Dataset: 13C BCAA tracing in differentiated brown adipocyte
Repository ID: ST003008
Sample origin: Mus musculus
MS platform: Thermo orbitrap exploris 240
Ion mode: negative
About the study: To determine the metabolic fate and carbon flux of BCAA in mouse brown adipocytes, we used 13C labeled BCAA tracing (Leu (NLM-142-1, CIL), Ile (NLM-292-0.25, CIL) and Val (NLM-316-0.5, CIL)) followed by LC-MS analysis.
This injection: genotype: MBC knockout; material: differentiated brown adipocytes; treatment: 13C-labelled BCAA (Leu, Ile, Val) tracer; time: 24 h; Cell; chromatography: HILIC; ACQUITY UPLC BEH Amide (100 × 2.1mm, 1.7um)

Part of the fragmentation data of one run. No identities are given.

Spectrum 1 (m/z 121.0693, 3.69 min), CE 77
61.021 100
60.017 9
121.069 8
43.010 5

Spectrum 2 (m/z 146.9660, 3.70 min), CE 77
61.988 100

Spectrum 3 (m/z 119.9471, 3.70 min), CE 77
61.988 100
61.021 8
60.017 7
119.947 6
79.957 3

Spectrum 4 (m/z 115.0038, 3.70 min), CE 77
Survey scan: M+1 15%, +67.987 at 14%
71.014 100
115.004 40
41.003 14
44.998 11
43.019 10
87.009 6
43.010 3

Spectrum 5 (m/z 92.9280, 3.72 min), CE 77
92.928 100
65.998 3
63.924 2

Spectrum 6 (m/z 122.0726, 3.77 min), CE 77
61.021 100
122.073 39
61.988 11
79.957 6
43.010 5

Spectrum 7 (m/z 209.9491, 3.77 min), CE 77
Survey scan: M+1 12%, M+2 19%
61.988 100
209.949 27
136.008 4
79.957 3
124.008 3

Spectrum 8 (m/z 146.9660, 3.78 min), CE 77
61.988 100
45.993 4

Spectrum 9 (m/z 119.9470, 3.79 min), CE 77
61.988 100
119.947 6
79.957 5

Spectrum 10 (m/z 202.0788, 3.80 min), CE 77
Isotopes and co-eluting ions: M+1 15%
59.014 100
61.988 35
135.045 32
174.993 20
69.927 14
157.027 13
191.060 12

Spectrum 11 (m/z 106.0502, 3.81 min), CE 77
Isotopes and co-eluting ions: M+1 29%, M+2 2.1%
106.050 100
60.045 64
59.997 11
104.034 2

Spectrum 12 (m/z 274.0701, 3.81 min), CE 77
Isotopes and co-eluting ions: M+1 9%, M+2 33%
61.988 100
74.025 53
270.889 28
115.921 27
78.961 27

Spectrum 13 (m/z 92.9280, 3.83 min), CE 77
92.928 100
65.015 9
62.932 6
62.905 5

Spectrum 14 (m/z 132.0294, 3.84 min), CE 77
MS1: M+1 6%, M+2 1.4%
87.036 100
132.030 22
59.041 18
44.998 13
41.031 11
69.026 6

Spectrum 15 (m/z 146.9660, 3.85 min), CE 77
61.988 100

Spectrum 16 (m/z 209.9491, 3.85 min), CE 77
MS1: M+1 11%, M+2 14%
61.988 100
209.949 27

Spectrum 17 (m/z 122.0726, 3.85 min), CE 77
61.021 100
61.988 41
122.073 39
79.957 17
94.981 7
43.010 5

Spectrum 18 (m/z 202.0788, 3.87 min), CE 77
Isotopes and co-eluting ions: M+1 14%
59.014 100
61.988 34
103.143 14
45.910 12
46.956 11
109.998 11

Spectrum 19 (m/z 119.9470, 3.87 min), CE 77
61.988 100
119.947 7
79.957 5
45.993 3

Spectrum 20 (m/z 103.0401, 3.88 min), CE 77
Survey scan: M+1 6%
103.040 100
57.035 48
59.014 36
58.038 15
73.030 6

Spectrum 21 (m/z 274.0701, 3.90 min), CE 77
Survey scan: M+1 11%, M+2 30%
61.988 100
166.063 37
66.060 30
76.023 24

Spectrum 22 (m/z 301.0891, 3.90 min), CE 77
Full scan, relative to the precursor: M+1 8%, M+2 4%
61.988 100
78.959 70
92.928 14
172.907 12
207.049 11
139.984 11
281.779 11
109.150 10
136.829 9

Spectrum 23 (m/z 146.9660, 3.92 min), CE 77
61.988 100

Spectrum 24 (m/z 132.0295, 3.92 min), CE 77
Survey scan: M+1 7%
87.036 100
132.030 20
59.041 17
44.998 14
41.031 12
57.026 4
69.026 4

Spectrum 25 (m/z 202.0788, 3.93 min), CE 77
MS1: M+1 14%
59.014 100
61.988 19
155.847 16
174.992 13
128.911 10
52.926 9

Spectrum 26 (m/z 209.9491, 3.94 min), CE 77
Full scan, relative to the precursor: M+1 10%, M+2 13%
61.988 100
209.949 24

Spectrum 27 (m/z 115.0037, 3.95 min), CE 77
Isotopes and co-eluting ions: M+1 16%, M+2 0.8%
71.014 100
115.004 43
41.003 13
44.998 9
43.019 8
71.050 4
87.009 4

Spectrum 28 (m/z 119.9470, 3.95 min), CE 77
61.988 100
119.947 7
79.957 4
45.993 3

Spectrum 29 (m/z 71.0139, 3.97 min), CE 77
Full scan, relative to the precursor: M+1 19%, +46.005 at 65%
71.014 100
41.003 14
43.019 7
44.998 3
43.043 2
48.956 2
43.699 1
47.973 1

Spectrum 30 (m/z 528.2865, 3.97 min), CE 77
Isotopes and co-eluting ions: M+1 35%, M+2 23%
253.217 100
255.235 86
78.959 54
480.307 27
224.069 19
478.293 18
61.988 11
254.221 10
242.080 8
168.044 7
152.996 5
442.953 3

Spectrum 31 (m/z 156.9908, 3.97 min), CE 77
59.014 100
112.923 44
61.988 4

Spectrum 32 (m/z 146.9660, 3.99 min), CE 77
61.988 100

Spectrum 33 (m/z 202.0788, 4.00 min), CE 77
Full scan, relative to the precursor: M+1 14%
59.014 100
61.988 40
86.990 12
146.039 11
74.962 11
165.856 11
66.010 10

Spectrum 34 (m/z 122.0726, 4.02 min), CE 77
76.040 100
122.073 31
61.021 13
61.988 12
79.957 4
58.029 4

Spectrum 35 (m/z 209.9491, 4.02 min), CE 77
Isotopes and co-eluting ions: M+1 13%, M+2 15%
61.988 100
209.949 24

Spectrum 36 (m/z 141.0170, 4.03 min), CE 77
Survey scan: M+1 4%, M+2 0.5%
59.014 100

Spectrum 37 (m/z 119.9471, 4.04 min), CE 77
61.988 100
119.947 8
59.014 5

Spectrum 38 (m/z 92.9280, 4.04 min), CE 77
92.928 100
65.015 11
48.022 6
78.941 5
43.977 5
47.062 5

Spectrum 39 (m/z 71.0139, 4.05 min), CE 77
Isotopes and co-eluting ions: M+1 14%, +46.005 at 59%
71.014 100
41.003 14
43.019 5
41.999 3
44.998 3
42.813 2
41.568 2
57.137 2
43.766 2

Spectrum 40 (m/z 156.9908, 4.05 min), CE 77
59.014 100
112.923 35
61.988 4
